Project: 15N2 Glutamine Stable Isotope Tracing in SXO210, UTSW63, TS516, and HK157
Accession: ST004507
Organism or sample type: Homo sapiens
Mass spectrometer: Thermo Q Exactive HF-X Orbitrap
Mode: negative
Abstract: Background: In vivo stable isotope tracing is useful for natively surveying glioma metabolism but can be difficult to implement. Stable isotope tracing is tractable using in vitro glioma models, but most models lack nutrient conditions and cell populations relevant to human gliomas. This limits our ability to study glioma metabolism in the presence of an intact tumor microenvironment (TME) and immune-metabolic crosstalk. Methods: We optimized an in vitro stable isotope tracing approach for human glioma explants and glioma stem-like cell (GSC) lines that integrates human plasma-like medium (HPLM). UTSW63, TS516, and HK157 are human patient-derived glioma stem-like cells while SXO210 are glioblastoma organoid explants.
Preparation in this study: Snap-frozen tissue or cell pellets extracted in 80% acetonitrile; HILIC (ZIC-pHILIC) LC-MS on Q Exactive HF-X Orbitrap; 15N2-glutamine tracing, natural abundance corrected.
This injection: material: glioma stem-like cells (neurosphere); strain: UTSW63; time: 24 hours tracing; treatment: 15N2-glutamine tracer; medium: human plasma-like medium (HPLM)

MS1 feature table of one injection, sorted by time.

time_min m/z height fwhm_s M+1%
3.85 185.057 4.4e4 43 -
3.85 212.038 3.7e4 50 -
3.85 137.029 3.5e4 68 -
3.87 246.890 4.0e4 29 -
3.87 198.965 3.9e4 14 -
3.87 136.969 3.7e4 28 -
3.87 142.929 3.6e4 56 -
3.87 124.991 3.5e4 43 -
3.87 163.972 3.3e4 8 -
3.89 125.024 1.2e5 18 -
3.89 164.049 3.9e4 42 -
3.89 203.021 3.2e4 23 -
3.91 134.996 5.6e4 27 -
3.91 174.964 3.8e4 7 -
3.93 242.985 1.5e5 269 -
3.93 157.989 7.4e4 36 -
3.93 190.895 4.5e4 48 -
3.93 137.035 3.6e4 26 -
3.93 135.045 3.4e4 13 -
3.93 162.968 3.2e4 11 -
3.95 173.963 8.5e4 45 -
3.95 212.874 4.5e4 89 -
3.95 116.962 3.7e4 45 -
3.95 241.885 3.6e4 23 -
3.95 270.880 3.4e4 21 -
3.97 134.973 3.1e5 48 -
3.97 113.061 5.4e4 21 -
3.97 136.045 4.3e4 46 -
3.97 240.904 4.1e4 31 -
3.97 199.134 3.3e4 20 -
3.97 184.984 3.3e4 29 -
3.99 212.016 1.2e5 26 -
3.99 194.937 8.0e4 33 -
3.99 335.171 7.2e4 23 -
4.01 192.957 2.2e5 88 -
4.01 212.080 1.2e5 20 -
4.01 168.913 6.2e4 36 -
4.01 164.984 4.0e4 18 -
4.01 144.992 3.3e4 23 -
4.01 185.057 3.3e4 46 -
4.03 192.066 4.4e4 18 -
4.05 159.066 3.8e4 39 -
4.05 160.935 3.7e4 27 -
4.07 212.027 8.8e4 50 -
4.07 194.940 8.5e4 58 -
4.07 196.900 8.1e4 89 -
4.07 198.965 5.8e4 9 -
4.07 280.975 4.6e4 7 -
4.07 93.034 4.2e4 11 -
4.07 302.928 3.3e4 19 -
4.09 138.987 2.2e5 81 -
4.09 74.962 4.8e4 50 -
4.09 178.963 4.1e4 31 -
4.09 139.978 4.0e4 31 -
4.09 305.864 4.0e4 90 -
4.09 71.014 3.7e4 23 -
4.09 174.921 3.7e4 12 -
4.11 198.954 1.3e5 34 -
4.11 156.955 8.8e4 63 -
4.11 137.991 6.7e4 29 -
4.11 269.212 3.4e4 34 -
4.11 225.007 3.3e4 34 -
4.11 163.972 3.2e4 13 -
4.13 124.973 1.5e5 22 -
4.13 140.986 6.4e4 27 -
4.13 254.874 5.7e4 42 -
4.13 384.831 5.1e4 47 -
4.13 174.964 4.7e4 13 -
4.13 154.966 3.2e4 72 -
4.15 210.913 1.6e5 34 -
4.15 101.042 5.2e4 84 -
4.15 105.017 5.2e4 23 -
4.15 158.126 4.0e4 75 -
4.15 185.014 3.8e4 61 -
4.17 160.969 5.8e4 13 -
4.17 125.002 5.5e4 12 -
4.17 303.027 5.0e4 42 -
4.17 197.958 3.3e4 20 -
4.17 157.006 3.2e4 16 -
4.19 384.986 3.9e4 36 -
4.19 146.024 3.3e4 62 -
4.20 224.852 6.3e4 21 -
4.20 843.442 3.7e4 12 76
4.20 318.155 3.6e4 9 -
4.22 174.954 6.7e4 131 -
4.22 238.900 4.3e4 68 -
4.22 162.982 3.7e4 50 -
4.22 377.037 3.5e4 18 -
4.24 385.975 4.2e5 259 -
4.24 385.111 5.6e4 55 -
4.24 160.949 5.4e4 86 -
4.26 172.929 1.2e5 60 -
4.26 190.054 8.0e4 7 -
4.26 150.947 5.8e4 33 -
4.26 122.967 4.3e4 57 -
4.26 141.020 4.2e4 31 -
4.26 187.513 3.2e4 16 -
4.28 308.890 4.0e4 99 -
4.30 96.977 1.2e5 31 -
4.30 168.993 5.1e4 7 -
